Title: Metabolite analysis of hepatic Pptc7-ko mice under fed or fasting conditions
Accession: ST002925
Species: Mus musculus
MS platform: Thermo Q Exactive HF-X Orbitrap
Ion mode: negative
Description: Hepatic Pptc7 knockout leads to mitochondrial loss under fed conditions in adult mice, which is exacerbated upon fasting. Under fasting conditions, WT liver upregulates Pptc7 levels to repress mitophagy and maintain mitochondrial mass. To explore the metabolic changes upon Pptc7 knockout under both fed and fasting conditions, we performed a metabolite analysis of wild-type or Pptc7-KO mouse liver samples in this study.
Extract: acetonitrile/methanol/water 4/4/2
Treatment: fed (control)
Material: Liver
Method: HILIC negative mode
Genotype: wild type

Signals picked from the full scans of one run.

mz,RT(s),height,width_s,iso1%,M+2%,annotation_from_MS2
157.122,33,2.8e7,2,9,-,
384.935,33,2.0e7,2,-,-,
154.973,33,1.3e7,3,-,-,
762.535,33,9.2e6,2,-,-,
98.948,33,6.4e6,3,-,-,
202.054,34,1.2e7,3,-,-,
492.279,34,1.0e7,3,-,-,
200.989,34,8.3e6,2,-,-,
288.127,34,7.8e6,3,-,-,
653.301,34,7.5e6,3,-,-,
514.284,34,1.1e9,2,30,4,
496.274,34,1.1e8,3,-,-,
885.550,34,9.9e7,2,55,18,
857.519,34,3.4e7,2,53,-,
555.273,34,2.5e7,2,-,-,
834.528,34,1.6e7,2,-,-,
883.534,34,1.4e7,2,51,-,
364.180,34,1.3e7,3,-,-,
129.055,34,1.0e7,3,-,-,
517.282,34,1.0e7,2,-,-,
494.294,34,8.2e6,3,-,-,
476.248,34,7.8e6,2,-,-,
220.101,34,7.0e6,2,-,-,
810.530,34,7.0e6,2,-,-,
361.200,34,6.5e6,2,-,-,
242.176,35,1.5e8,2,13,-,C13H24NO3-
385.223,35,4.3e7,2,20,-,C20H33O7-
371.207,35,2.9e7,2,23,-,
270.207,35,8.1e6,2,-,-,
226.144,35,5.4e6,2,-,-,
329.190,35,3.8e7,3,17,3,
297.134,35,2.9e7,3,-,-,C15H21O6-
357.155,35,9.3e6,3,-,-,
374.245,36,1.3e7,4,-,-,
141.016,37,9.1e7,5,5,1,
248.960,37,2.1e7,7,-,-,
119.034,37,1.2e7,17,4,-,
194.988,37,8.8e6,8,-,-,
112.907,38,5.4e6,4,-,-,
197.963,38,7.7e6,7,-,-,
146.965,39,3.0e7,10,-,-,
762.508,39,3.0e7,5,47,29,PE 38:6; C43H74NO8P [M-H]-
885.550,39,2.4e7,4,48,20,
188.986,39,2.3e7,3,8,4,C6H5O5S-
766.539,39,1.3e7,5,49,11,
834.529,39,1.1e7,5,48,21,
738.508,39,8.8e6,5,48,-,PE 36:4; C41H74NO8P [M-H]-
788.524,39,7.6e6,8,50,-,
857.518,39,7.0e6,4,-,-,
790.539,39,6.2e6,5,40,-,
273.985,41,2.9e7,4,9,9,C9H8NO5S2-
112.985,42,1.1e9,5,2,-,
68.995,42,1.6e7,5,-,-,
226.978,42,8.9e6,5,7,-,
157.123,42,9.8e6,3,10,-,C9H17O2-
321.044,44,9.9e7,4,16,5,
353.033,45,7.1e6,3,17,4,
89.023,47,7.3e6,58,-,-,
172.957,49,2.1e7,18,-,-,
501.322,49,1.1e7,4,34,6,
181.991,49,1.3e7,4,8,5,
270.207,49,8.3e6,4,15,-,C15H28NO3-
137.023,52,5.8e6,8,7,-,
232.859,52,1.3e7,5,2,12,
229.057,54,1.2e7,3,8,-,C7H9N4O5-
297.134,57,5.0e7,4,17,2,C15H21O6-
357.155,58,1.7e7,3,18,3,C17H25O8-
308.011,58,6.3e6,3,6,10,
124.990,58,8.4e6,7,2,4,
146.907,58,7.5e6,17,-,-,
242.176,60,9.7e7,15,14,1,C13H24NO3-
129.055,66,1.0e7,9,7,-,C6H9O3-
747.518,67,1.2e7,6,43,13,PG 34:1; C40H77O10P [M-H]-
496.274,67,9.4e6,13,-,-,
745.503,67,6.1e6,6,50,-,
241.083,69,6.2e6,7,11,-,
762.508,69,2.5e7,22,-,-,PE 38:6; C43H74NO8P [M-H]-
111.019,70,8.4e6,9,6,3,
134.046,70,7.2e6,15,7,-,C5H4N5-
196.028,70,9.5e6,20,6,5,
114.935,72,1.4e7,15,-,-,
123.901,72,7.2e6,31,-,-,
84.950,72,6.5e6,6,-,-,
82.953,72,1.8e7,6,-,-,
114.935,74,1.6e7,17,-,-,
116.933,74,7.1e6,38,-,-,
129.018,74,6.8e6,14,-,-,C5H5O4-
126.904,76,7.2e6,4,-,-,
110.957,78,3.6e7,5,1,10,
110.975,81,5.5e7,6,1,5,
512.269,83,8.9e7,14,29,-,
212.002,85,1.2e8,5,8,5,C8H6NO4S-
140.968,85,1.2e7,11,2,8,
498.290,90,5.6e7,20,30,3,
114.935,94,8.4e6,3,-,-,
143.991,95,7.5e6,41,-,-,
146.965,96,7.0e7,21,0,1,
114.935,98,9.0e6,2,-,-,
213.043,100,1.3e7,8,6,4,
114.935,102,1.0e7,4,-,-,
